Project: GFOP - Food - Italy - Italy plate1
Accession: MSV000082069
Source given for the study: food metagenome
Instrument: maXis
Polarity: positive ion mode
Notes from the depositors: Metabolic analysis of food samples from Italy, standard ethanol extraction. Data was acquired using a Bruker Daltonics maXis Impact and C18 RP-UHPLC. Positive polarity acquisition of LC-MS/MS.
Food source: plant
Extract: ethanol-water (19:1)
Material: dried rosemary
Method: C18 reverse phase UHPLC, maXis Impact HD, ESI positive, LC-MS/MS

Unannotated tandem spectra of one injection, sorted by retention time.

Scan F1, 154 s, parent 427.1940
(427.1950 100.0) / (425.1766 11.7) / (203.0277 3.4)

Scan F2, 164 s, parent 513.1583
(513.1576 100.0) / (511.1430 34.2) / (151.0390 2.1) / (140.0693 1.8)

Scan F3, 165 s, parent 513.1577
(513.1588 100.0) / (511.1439 43.3) / (163.0380 3.8)

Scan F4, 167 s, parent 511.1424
(511.1413 100.0)

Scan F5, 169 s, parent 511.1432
(163.0383 100.0) / (511.1448 57.4) / (164.0415 13.6) / (307.0779 7.2) / (325.0883 6.8) / (367.0914 6.3) / (265.0655 6.2)

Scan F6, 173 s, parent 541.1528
(541.1539 100.0) / (163.0400 5.0) / (307.0779 2.3)

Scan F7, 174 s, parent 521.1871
(163.0384 100.0) / (199.0612 15.0) / (177.0537 13.2) / (164.0410 10.9) / (145.0299 4.0) / (181.0498 3.9) / (325.0913 3.6) / (307.0797 3.5)

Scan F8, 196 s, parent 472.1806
(469.1680 100.0) / (232.0701 67.1) / (470.1700 38.4) / (147.0452 21.4) / (438.1497 15.3) / (201.0350 10.4) / (163.0400 7.8) / (177.0567 7.2) / (259.0772 7.2) / (439.1483 5.5) / (185.0483 5.5) / (161.0522 5.0) / (139.0755 4.9) / (145.0269 4.9) / (207.1400 4.8) / (233.0730 4.7)

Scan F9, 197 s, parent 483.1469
(483.1467 100.0) / (481.1331 33.5) / (437.1416 21.9) / (232.0695 21.5) / (271.0439 8.2) / (233.0773 7.9) / (395.1268 7.9) / (147.0410 7.4) / (163.0389 6.5) / (177.0588 4.9) / (155.1445 4.3) / (145.0264 3.4) / (237.0338 3.2)

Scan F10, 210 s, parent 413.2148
(413.2148 100.0) / (163.0395 18.0) / (184.0703 13.3) / (411.2007 8.4) / (167.0708 7.9) / (369.1517 5.4) / (147.0443 5.2) / (85.0287 2.9)

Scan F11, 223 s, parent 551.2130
(161.0585 100.0) / (193.0846 22.8) / (133.0638 21.5) / (191.0680 14.6) / (162.0620 13.2) / (163.0375 7.5) / (137.0575 7.3) / (249.1114 6.8) / (105.0685 6.3) / (163.0755 5.2) / (387.1450 4.9) / (194.0904 4.6) / (134.0668 4.5) / (181.0460 3.4)

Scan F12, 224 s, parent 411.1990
(411.1992 100.0) / (203.0519 57.6) / (231.1332 8.4) / (147.0423 8.2) / (409.1855 4.2) / (232.1358 4.0) / (133.0997 3.6) / (97.0318 3.6) / (163.0376 3.5)

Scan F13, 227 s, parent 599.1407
(288.0576 100.0) / (287.0547 92.6) / (289.0599 16.6) / (450.1106 8.5) / (163.0373 4.7) / (181.0473 3.3)

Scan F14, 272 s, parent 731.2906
(207.0645 100.0) / (175.0376 13.7) / (208.0696 10.9) / (351.1100 7.7) / (369.1148 7.5) / (177.0542 6.9) / (163.0373 5.5) / (701.1906 5.1) / (361.1384 5.0) / (493.1631 4.8) / (137.0582 4.1) / (225.0754 3.5)

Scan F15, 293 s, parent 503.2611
(287.0545 100.0) / (263.1254 60.3) / (288.0584 15.8) / (264.1282 9.3)

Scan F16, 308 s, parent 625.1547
(622.0295 100.0) / (623.0326 22.1) / (540.0059 11.0) / (477.9893 4.2) / (558.0162 3.7)

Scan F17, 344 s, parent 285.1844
(242.0566 100.0) / (270.0516 68.0) / (243.0603 14.3) / (271.0554 11.1) / (153.0173 5.6) / (133.0639 3.8)

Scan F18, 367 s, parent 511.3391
(511.3385 100.0) / (509.3221 25.0)

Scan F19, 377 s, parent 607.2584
(607.2587 100.0) / (204.0435 34.3) / (124.0860 17.9) / (279.0909 10.8) / (186.0326 8.9) / (301.1783 6.6) / (156.0121 6.0) / (273.1837 5.2) / (329.1763 5.0) / (267.1732 4.3) / (259.0953 4.0) / (283.1702 3.5) / (215.1073 3.5) / (225.1245 2.5) / (420.2113 2.5) / (205.0459 2.3) / (213.1137 2.1) / (284.1723 2.1) / (285.1784 1.9) / (280.0869 1.8) / (422.2235 1.6) / (241.1205 1.6)

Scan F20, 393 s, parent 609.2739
(609.2731 100.0) / (408.2191 55.3) / (377.2354 35.3) / (204.0450 23.6) / (378.2408 14.0) / (124.0822 11.9) / (424.2474 11.2) / (376.2256 11.0) / (409.2147 10.0) / (454.2270 8.5) / (607.2562 6.9) / (303.0852 5.6) / (186.0331 5.0) / (282.1452 4.9) / (279.0930 4.2) / (301.1830 3.8) / (296.1599 3.8) / (392.2291 3.6) / (502.1911 3.5)

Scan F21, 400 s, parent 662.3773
(285.1844 100.0) / (331.1898 93.8) / (332.1934 22.3) / (286.1878 21.8) / (303.1945 16.3) / (267.1736 14.2) / (215.1066 6.8) / (243.1360 6.2) / (289.1413 4.9) / (304.1996 4.4) / (353.1751 4.3) / (313.1802 3.9) / (205.1237 3.5) / (268.1772 3.3) / (333.2012 3.0)

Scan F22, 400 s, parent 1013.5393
(353.1717 100.0) / (354.1750 21.3) / (371.1823 12.8) / (683.3538 5.3) / (355.1784 3.6)

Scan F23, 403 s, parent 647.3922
(353.1724 100.0) / (317.2083 46.0) / (354.1759 17.5) / (307.1671 13.2) / (371.1831 9.8) / (318.2120 8.1) / (299.0919 3.2)

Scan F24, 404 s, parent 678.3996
(285.1843 100.0) / (353.1721 87.2) / (331.1898 84.5) / (286.1873 20.2) / (332.1935 18.5) / (303.1950 15.4) / (267.1734 14.9) / (307.1658 9.1) / (371.1826 6.5) / (243.1372 5.7) / (215.1055 5.1) / (313.1758 4.4) / (289.1419 4.3) / (469.2499 4.1) / (304.1983 3.9) / (348.2167 3.8) / (446.2467 3.8)

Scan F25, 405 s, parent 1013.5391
(353.1720 100.0) / (354.1752 21.9) / (683.3556 15.7) / (684.3586 7.1) / (371.1824 7.1)

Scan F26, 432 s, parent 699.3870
(367.1878 100.0) / (368.1912 24.1) / (355.1881 22.8) / (385.1976 11.7) / (356.1915 4.9) / (321.1826 3.3)

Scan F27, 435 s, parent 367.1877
(367.1878 100.0) / (321.1824 14.9)

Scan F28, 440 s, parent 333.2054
(245.1541 100.0) / (163.0751 49.8) / (149.0591 49.1) / (175.0735 44.3) / (191.1059 38.4) / (165.0909 35.2) / (287.2009 26.8) / (217.1235 25.3) / (215.1099 23.9) / (189.0909 17.2) / (205.1249 14.7) / (177.0902 13.4) / (203.1077 12.1) / (246.1557 11.4) / (243.1372 11.3) / (150.0635 10.6) / (285.1866 10.4) / (231.1389 10.0) / (288.2054 9.4) / (171.0813 9.4) / (216.1140 8.3) / (227.1425 8.1)

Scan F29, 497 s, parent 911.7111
(457.3690 100.0) / (439.3570 72.9) / (411.3619 43.0) / (191.1784 38.2) / (437.3422 28.4) / (458.3717 25.0) / (409.3464 22.9) / (203.1784 21.2) / (249.1839 18.9) / (440.3590 18.3) / (247.1695 13.4) / (412.3653 9.8) / (438.3471 9.7) / (201.1620 9.0) / (217.1940 8.4) / (163.1473 8.1) / (455.3529 7.9) / (189.1624 7.9) / (410.3512 7.3) / (192.1818 6.9) / (205.1930 6.5) / (235.1682 6.4)

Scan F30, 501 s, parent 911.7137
(439.3566 100.0) / (411.3625 74.6) / (191.1786 58.5) / (249.1843 29.5) / (440.3612 27.5) / (203.1786 26.3) / (412.3654 21.7) / (457.3654 11.5) / (393.3507 9.7) / (205.1946 9.1) / (192.1825 7.6) / (189.1625 6.7) / (247.1693 6.5) / (163.1478 5.6) / (217.1935 5.4) / (437.3410 5.3) / (250.1879 5.0) / (235.1682 5.0) / (221.1915 4.7) / (207.1748 4.1) / (231.2098 3.9) / (394.3553 3.6)

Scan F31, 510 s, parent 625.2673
(622.0291 100.0) / (623.0312 26.6) / (540.0063 13.4) / (477.9874 5.6) / (558.0162 5.6) / (625.2661 4.9) / (475.9942 3.1)

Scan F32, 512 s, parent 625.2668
(622.0286 100.0) / (623.0319 24.2) / (540.0057 12.5) / (477.9892 4.8) / (558.0163 4.6)

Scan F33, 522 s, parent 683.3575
(683.3544 100.0) / (351.1580 30.7) / (355.1870 28.7) / (369.1662 27.0) / (353.1711 18.2) / (354.1779 14.5) / (352.1595 10.5) / (370.1723 9.3) / (309.1846 8.5) / (310.1858 5.7) / (356.1934 5.5) / (307.1655 5.1) / (308.1725 5.1) / (371.1779 4.2) / (273.1881 4.0) / (681.3376 3.1) / (681.4653 2.9) / (215.1096 2.6)

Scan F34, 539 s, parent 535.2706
(535.2706 100.0) / (507.2729 15.2) / (203.1782 5.9) / (508.2769 5.7) / (447.2235 5.2) / (506.2340 4.3) / (369.2064 4.1) / (493.3393 4.1) / (285.1875 3.8) / (435.2534 3.8) / (487.3493 3.7) / (282.2780 3.7) / (433.2065 3.6) / (436.2636 3.3) / (533.4216 2.9) / (315.0861 2.9)

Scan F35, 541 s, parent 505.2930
(355.1875 100.0) / (309.1816 31.6) / (354.1811 30.4) / (356.1912 20.6) / (505.2919 19.3) / (310.1882 18.1) / (353.1723 11.3) / (308.1754 10.1) / (287.0542 5.1) / (109.1018 4.9) / (191.1029 4.8) / (307.1662 3.9) / (373.1993 3.8) / (311.1938 3.3)

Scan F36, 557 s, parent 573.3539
(573.3556 100.0) / (307.1661 42.3) / (353.1732 23.5) / (354.1771 10.9) / (308.1670 9.5) / (355.1880 9.3) / (571.3348 7.7) / (529.3694 5.7) / (287.1974 4.0) / (530.3725 3.1) / (356.1888 2.9) / (203.1797 2.6) / (309.1758 2.5) / (371.1798 2.2)

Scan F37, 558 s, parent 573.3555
(573.3547 100.0) / (307.1671 42.4) / (353.1726 31.0) / (308.1716 13.0) / (354.1795 7.8) / (309.1800 5.4) / (571.3876 3.1)

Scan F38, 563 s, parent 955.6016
(489.2981 100.0) / (490.3008 30.9) / (353.1716 30.0) / (955.5966 10.4) / (354.1750 8.2) / (307.1678 6.8) / (491.3065 6.6) / (487.2807 6.3) / (355.1839 3.9)

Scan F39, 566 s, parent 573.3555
(573.3550 100.0) / (307.1666 46.8) / (308.1698 9.5) / (353.1727 8.1) / (354.1747 1.8) / (287.1986 1.7)

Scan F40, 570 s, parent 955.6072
(489.2977 100.0) / (353.1721 40.8) / (490.3010 30.3) / (354.1762 8.7) / (491.3043 5.2) / (307.1656 5.0) / (371.1841 4.1)

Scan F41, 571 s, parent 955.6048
(489.2971 100.0) / (353.1724 38.0) / (490.3004 31.1) / (354.1750 8.9) / (307.1667 5.9) / (491.3040 5.6) / (371.1813 3.6)

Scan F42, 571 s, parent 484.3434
(353.1721 100.0) / (307.1660 98.0) / (285.1833 85.6) / (331.1902 34.3) / (267.1751 26.0) / (286.1887 17.5) / (481.3654 16.7) / (303.1929 15.2) / (215.1045 13.5) / (482.3733 13.2) / (137.1292 13.0) / (371.1804 11.7) / (245.1546 10.7) / (225.1277 10.3) / (191.1053 9.5) / (205.1230 7.8) / (313.1775 7.5) / (81.0698 7.0) / (309.1838 5.6) / (197.0960 5.5) / (289.1393 5.3) / (287.1991 5.1)

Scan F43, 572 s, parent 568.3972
(353.1721 100.0) / (285.1841 65.3) / (282.2796 48.4) / (310.3098 44.8) / (203.1777 23.3) / (286.1879 23.1) / (267.1730 21.4) / (331.1906 21.4) / (307.1656 20.5) / (327.3350 13.1) / (371.1840 12.7) / (311.3143 11.7) / (243.1382 9.8) / (303.1931 8.3) / (299.3028 8.2) / (283.2879 8.1) / (215.1064 7.9) / (287.1977 7.7) / (133.1006 6.1) / (309.3236 5.5) / (191.1049 5.4) / (271.1657 4.6)

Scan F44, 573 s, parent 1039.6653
(573.3539 100.0) / (353.1720 46.2) / (574.3571 31.8) / (354.1751 10.2) / (575.3633 9.9) / (371.1863 3.4)

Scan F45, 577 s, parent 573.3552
(353.1726 100.0) / (573.3534 37.7) / (307.1682 24.9) / (354.1753 20.0) / (571.4395 18.3) / (355.1864 11.5) / (371.1795 7.6) / (571.3413 7.5) / (308.1738 4.5) / (262.2504 4.3) / (372.1885 3.7) / (309.1812 3.3) / (310.1903 3.3) / (298.2710 3.1) / (133.0985 3.1) / (261.2178 3.1)

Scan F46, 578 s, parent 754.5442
(754.5444 100.0) / (184.0716 51.0) / (751.5146 6.3) / (313.2769 6.2) / (239.2370 6.0)

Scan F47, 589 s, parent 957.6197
(489.2974 100.0) / (491.3123 52.1) / (490.3018 42.3) / (492.3150 14.3) / (353.1729 11.7) / (355.1876 6.3) / (307.1661 4.5) / (354.1756 3.5)

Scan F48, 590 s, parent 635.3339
(635.3342 100.0) / (307.1671 67.8) / (351.1553 22.3) / (308.1710 16.2) / (591.3434 9.1) / (177.0544 7.3) / (352.1578 5.2) / (285.1810 3.7) / (306.1628 3.7) / (633.4823 3.4) / (353.1681 3.2) / (309.1821 3.0) / (321.1483 2.2) / (632.4539 2.2)

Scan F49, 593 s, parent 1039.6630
(573.3561 100.0) / (353.1723 68.0) / (574.3582 41.2) / (355.1878 35.3) / (575.3683 33.2) / (354.1765 20.2) / (576.3715 11.8) / (489.2981 9.3) / (371.1857 6.5) / (356.1914 5.2) / (877.7244 4.6)

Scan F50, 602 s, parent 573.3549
(355.1876 100.0) / (353.1736 26.9) / (356.1914 22.7) / (573.3541 21.5) / (307.1681 16.3) / (309.1830 14.4) / (354.1808 8.7) / (571.4456 7.8) / (371.1831 6.6) / (357.2028 6.5) / (243.2105 5.4) / (315.1904 5.1) / (369.1569 4.6)

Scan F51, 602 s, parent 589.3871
(369.2039 100.0) / (589.3834 65.8) / (370.2057 26.2) / (323.1998 24.4) / (371.2082 6.3) / (558.0179 5.8) / (587.3648 5.4) / (587.5493 5.1) / (587.4043 4.5) / (587.4371 4.5) / (203.1759 4.1) / (147.1143 3.9)

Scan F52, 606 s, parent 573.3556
(573.3555 100.0) / (307.1660 30.8) / (309.1818 11.4) / (287.2014 8.5) / (308.1710 6.8) / (353.1715 5.3) / (355.1854 4.6) / (571.4349 2.8) / (288.2018 2.4) / (203.1790 2.3) / (310.1848 2.2) / (285.1856 1.9) / (333.2021 1.9) / (245.1525 1.6) / (354.1760 1.6) / (327.1887 1.3) / (191.1051 1.1) / (121.0987 1.0)

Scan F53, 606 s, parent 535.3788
(287.1998 100.0) / (245.1530 53.1) / (203.1786 36.1) / (288.2029 20.5) / (191.1062 11.5) / (205.1221 9.8) / (246.1564 8.5) / (163.0749 8.0) / (149.0587 6.6) / (204.1825 5.4) / (217.1219 4.5) / (147.1154 3.4) / (175.0750 3.2)

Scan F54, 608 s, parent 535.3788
(287.2001 100.0) / (245.1531 61.6) / (203.1786 37.6) / (288.2036 23.3) / (205.1214 13.0) / (191.1061 12.5) / (246.1560 10.2) / (163.0746 9.8) / (149.0585 7.3) / (204.1826 6.8) / (217.1213 6.0) / (147.1161 4.2) / (175.0750 3.4) / (269.1895 3.0)

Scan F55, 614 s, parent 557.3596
(353.1724 100.0) / (307.1669 25.7) / (354.1739 22.5) / (371.1827 12.8) / (308.1680 6.9) / (355.1808 4.3) / (557.3519 3.2)

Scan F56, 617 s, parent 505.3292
(369.2038 100.0) / (370.2061 25.3) / (323.1972 19.5) / (463.3549 11.0) / (505.3283 9.5) / (371.2044 4.8) / (324.2024 4.1) / (464.3553 3.7) / (387.2190 3.2)

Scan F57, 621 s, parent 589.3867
(589.3863 100.0) / (323.1987 10.8) / (369.2035 5.7) / (324.2014 2.6) / (370.2065 1.6) / (308.1731 0.6) / (302.2177 0.6)

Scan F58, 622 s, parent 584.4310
(301.2163 100.0) / (302.2185 25.4) / (205.1227 17.9) / (369.2026 17.6) / (203.1773 16.8) / (219.1369 15.1) / (280.2619 9.9) / (323.1954 9.4) / (558.0159 7.1) / (231.1380 6.5) / (282.2771 4.9) / (281.2968 4.2) / (303.2192 3.3) / (297.2894 3.0) / (299.3068 3.0)

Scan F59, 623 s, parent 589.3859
(589.3864 100.0) / (369.2030 20.9) / (323.1970 9.9) / (370.2066 3.7) / (324.2075 2.6) / (587.5573 1.9) / (558.0167 1.7) / (341.2067 1.7) / (261.1815 1.1) / (387.2203 1.1) / (371.2069 1.0) / (310.3084 0.8)

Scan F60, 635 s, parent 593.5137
(313.2733 100.0) / (337.2744 62.8) / (314.2782 21.2) / (575.5035 20.6) / (263.2366 13.4) / (338.2788 11.6) / (310.3104 9.1) / (109.0986 8.5) / (257.2504 7.5) / (327.3383 7.0) / (576.5087 6.0) / (161.1343 5.0) / (239.2365 4.3) / (123.1136 4.2) / (245.2262 4.2) / (121.0999 4.2) / (165.1654 4.1) / (119.0853 3.9) / (135.1131 3.5) / (149.1293 3.4) / (95.0840 3.2)
